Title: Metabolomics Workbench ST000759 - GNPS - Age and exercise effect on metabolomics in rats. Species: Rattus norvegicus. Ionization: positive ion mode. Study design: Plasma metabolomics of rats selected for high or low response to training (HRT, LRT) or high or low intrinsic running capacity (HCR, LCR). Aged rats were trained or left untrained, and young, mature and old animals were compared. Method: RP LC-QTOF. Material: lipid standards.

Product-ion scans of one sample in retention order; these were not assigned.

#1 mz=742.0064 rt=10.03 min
mz,intensity
742.008,100
577.851,25
659.930,12
576.843,1
658.921,1
739.655,1

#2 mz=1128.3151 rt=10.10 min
mz,intensity
1128.311,100
429.088,18
355.069,16
503.106,7
281.051,7
1111.288,6
221.084,5
341.017,4
295.103,3
577.125,2
369.121,2
415.036,2
207.032,1
651.142,1
147.065,1
266.998,1
1095.255,1
1124.708,1

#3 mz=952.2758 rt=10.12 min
mz,intensity
952.271,100
355.068,50
371.101,42
429.087,24
445.119,22
341.018,17
281.048,15
267.000,8
223.063,6
297.081,6
503.108,5
519.136,4
845.545,3
207.033,3
221.086,3
415.036,2
295.105,1
621.296,1

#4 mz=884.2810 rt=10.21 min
mz,intensity
884.283,100
579.822,26
580.829,22
611.877,14
612.883,10
581.835,8
613.893,4
578.813,2
610.871,1
614.894,1
582.824,1

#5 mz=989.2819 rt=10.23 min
mz,intensity
989.284,100
355.070,40
371.100,39
429.088,25
445.118,21
341.018,12
281.052,12
503.103,5
266.999,5
519.138,4
297.081,3
223.064,3
651.134,2
907.242,2
221.083,2
907.282,2
207.028,1
980.293,1

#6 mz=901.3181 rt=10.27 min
mz,intensity
901.317,100
596.857,40
597.864,21
612.885,21
613.893,11
595.853,2
598.868,1
611.881,1
614.896,1

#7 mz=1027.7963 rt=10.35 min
mz,intensity
1027.792,100
355.071,23
371.102,19
445.119,10
429.088,10
356.071,9
372.101,8
281.050,8
341.018,7
446.118,5
267.000,5
357.067,5
430.091,4
503.108,4
373.099,3
342.022,3
447.116,3
431.089,3

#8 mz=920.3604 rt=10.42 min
mz,intensity
615.896,100
614.893,93
613.890,44
616.900,7
612.883,3

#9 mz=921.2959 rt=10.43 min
mz,intensity
921.299,100
615.897,13
616.899,12
614.893,8
613.890,3
632.850,1
633.861,1
612.883,1
611.876,1

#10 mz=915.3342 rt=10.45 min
mz,intensity
915.332,100
611.879,50
610.872,48
612.885,33
613.890,14
609.866,6
614.893,2

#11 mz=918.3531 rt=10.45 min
mz,intensity
918.349,100
613.891,86
612.886,22
614.899,21

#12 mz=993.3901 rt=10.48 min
mz,intensity
993.380,100
924.308,13
920.288,10
924.276,4
100.115,4
933.385,2
925.317,2

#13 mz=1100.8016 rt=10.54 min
mz,intensity
1100.808,100
371.102,20
355.070,19
445.120,14
429.086,11
341.015,6
281.051,5
372.102,5
356.071,4
503.103,4
430.086,3
266.999,3
1047.714,3
519.136,2
446.112,2
342.016,2
297.084,2
1040.602,2

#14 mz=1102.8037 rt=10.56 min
mz,intensity
1102.805,100
371.100,14
355.069,13
1007.605,9
356.071,8
372.100,7
429.089,6
1037.640,6
445.119,5
431.083,5
281.052,5
446.123,5
373.103,5
923.530,4
341.018,4
357.063,4
1085.717,4
1021.603,4

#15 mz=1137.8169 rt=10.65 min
mz,intensity
1137.823,100
355.070,18
371.101,18
445.118,11
429.089,10
341.018,6
281.051,6
372.103,4
356.072,4
503.107,3
430.089,3
446.120,2
266.999,2
297.086,2
1077.676,2
519.137,2
504.115,1
342.021,1

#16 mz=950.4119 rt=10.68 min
mz,intensity
950.408,100
645.948,44
613.890,22
646.950,4
644.940,4
614.894,2
612.885,2

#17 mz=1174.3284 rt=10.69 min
mz,intensity
1174.327,100
355.069,27
371.099,25
445.121,18
429.088,14
341.016,9
281.051,7
503.103,5
267.001,4
297.081,3
519.138,2
415.031,2
446.116,2
221.086,1
519.156,1
295.101,1
223.064,1
519.122,1

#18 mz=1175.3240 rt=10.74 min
mz,intensity
1175.330,100
371.100,16
355.069,16
445.121,10
429.089,10
281.051,6
341.018,5
356.072,5
372.104,4
503.105,3
430.089,3
446.124,3
266.997,3
519.131,2
373.095,2
342.015,1
577.132,1
282.053,1

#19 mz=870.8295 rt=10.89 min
mz,intensity
870.828,100
582.543,48
581.540,35
583.546,30
580.537,13
579.534,2

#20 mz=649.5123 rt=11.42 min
mz,intensity
562.401,100
649.503,30
88.113,15

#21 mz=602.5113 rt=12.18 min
mz,intensity
88.113,100
212.118,23
417.259,18
416.257,11
525.227,8
555.247,6
133.085,5
415.254,5
585.453,4
384.321,3
177.112,3
413.260,3
585.421,2
88.074,2

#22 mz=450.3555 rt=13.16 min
mz,intensity
59.063,100
365.105,99
88.113,23
60.065,11
203.051,8
60.082,8
433.324,6
391.285,6
102.127,5
415.239,4
149.023,4
185.043,3

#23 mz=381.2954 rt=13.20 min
mz,intensity
381.297,100
102.128,14
280.093,13
260.956,12
88.114,7
320.953,7
279.098,6
320.941,4
321.026,4
103.132,4
261.024,3
135.000,2
260.918,2
320.974,2
321.004,2
277.027,2
238.158,2
321.068,2

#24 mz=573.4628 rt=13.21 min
mz,intensity
573.463,100
59.062,22
513.225,13
252.982,9
453.193,7
556.237,7
538.498,6
513.194,5
415.274,4
488.161,3
413.266,2
411.201,2
88.110,2
314.273,2
213.132,2
513.152,1
511.207,1
440.391,1

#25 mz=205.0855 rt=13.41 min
mz,intensity
170.965,100
169.967,71
128.956,55
127.956,51
187.995,51
186.992,35
163.969,17
145.058,17
84.998,16
149.021,12
103.006,6
109.947,4
86.947,4
145.015,3
118.089,3
103.953,3

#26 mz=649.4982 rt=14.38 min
mz,intensity
562.401,100
649.507,26
88.113,17

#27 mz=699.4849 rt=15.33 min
mz,intensity
601.517,100
579.535,72
309.133,6
447.252,4
120.969,3
253.257,2

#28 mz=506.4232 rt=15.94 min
mz,intensity
116.143,100
506.421,84
88.113,37
102.128,10

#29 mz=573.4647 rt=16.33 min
mz,intensity
573.463,100
59.063,14
453.175,12
513.183,4
415.270,4
513.243,3
88.115,2
513.215,2
413.268,2
356.288,1
183.157,1

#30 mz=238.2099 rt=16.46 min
mz,intensity
88.113,100
238.210,17
196.144,10
221.152,8
84.082,7
196.108,6
154.098,5
98.976,4
203.089,4
112.052,3
154.061,3
177.982,3
179.155,3
99.978,2

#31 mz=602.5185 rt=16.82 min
mz,intensity
602.514,100
88.113,56
212.118,12
417.259,8
416.252,3
585.446,3
133.086,3
525.215,2
177.112,2
413.267,2
482.305,2
537.254,1
585.417,1

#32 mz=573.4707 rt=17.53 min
mz,intensity
573.465,100
59.063,20
453.176,5
513.205,4
415.275,4
556.421,2
88.114,2
513.184,2
513.220,2
513.232,2
513.150,1
513.268,1
453.197,1
513.107,1
412.355,1

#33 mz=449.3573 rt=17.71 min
mz,intensity
59.063,100

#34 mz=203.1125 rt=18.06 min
mz,intensity
82.999,100
143.055,99
101.009,74
203.110,40
143.017,18
102.093,8
173.107,6
101.949,5
125.045,4
102.131,4
161.968,2
111.007,2
119.020,2

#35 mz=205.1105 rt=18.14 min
mz,intensity
145.054,100
84.996,94
145.017,76
103.009,49
118.087,32
113.003,9
58.068,8
85.032,8
170.960,7
170.083,7

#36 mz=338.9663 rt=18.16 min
mz,intensity
338.968,100
256.964,97
158.996,44
98.975,32
219.053,32
219.017,22
159.033,21
219.091,16
174.937,15
214.956,12
279.114,10
180.976,9
321.007,7
234.993,7
218.933,7
278.985,6
84.088,5
216.985,5

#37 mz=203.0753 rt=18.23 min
mz,intensity
82.999,100
143.055,87
101.009,70
143.018,13
203.077,9
111.005,4
161.063,4
101.951,4
102.096,3
186.115,3

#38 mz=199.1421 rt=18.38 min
mz,intensity
157.974,100
199.141,99
157.093,29
98.962,24
180.979,22
138.969,22
57.940,21
181.013,20
139.084,15
113.987,15
138.957,13
153.082,12
116.945,11
98.979,10
116.950,8
84.081,6
123.080,6
115.056,6

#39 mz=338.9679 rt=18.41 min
mz,intensity
338.968,100
256.963,63
98.977,17
158.994,15
219.055,15
159.032,9
219.019,9
279.149,5
278.982,4
180.977,4
278.953,4
234.984,4
257.000,4
154.936,4
174.938,3
279.104,3
194.919,3
274.979,3
